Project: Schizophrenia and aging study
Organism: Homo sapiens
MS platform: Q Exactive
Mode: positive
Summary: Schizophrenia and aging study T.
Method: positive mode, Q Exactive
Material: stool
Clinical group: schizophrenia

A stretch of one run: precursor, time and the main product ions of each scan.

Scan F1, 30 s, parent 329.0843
70.0654 11; 72.0810 7; 84.0808 6; 94.8959 4; 96.0352 5; 111.0443 7; 126.0916 7; 143.9791 5; 166.0865 6; 208.8835 7; 264.8715 11; 270.0960 6; 327.1381 6; 329.0840 100

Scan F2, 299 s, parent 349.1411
52.9691 5; 69.0702 11; 81.0701 7; 82.9450 13; 89.0595 7; 90.9767 18; 95.0856 9; 95.9374 6; 151.0966 6; 175.0163 7; 349.1408 100

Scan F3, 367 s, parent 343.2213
67.0546 5; 80.9480 13; 89.0596 15; 90.9765 7; 91.8873 10; 91.8902 10; 119.0495 6; 140.0681 6; 158.0897 5; 160.0998 7; 163.0753 9; 171.0939 5; 191.1067 10; 343.2219 100

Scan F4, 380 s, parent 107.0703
57.9138 37; 66.0342 100; 67.0420 46; 86.0063 40
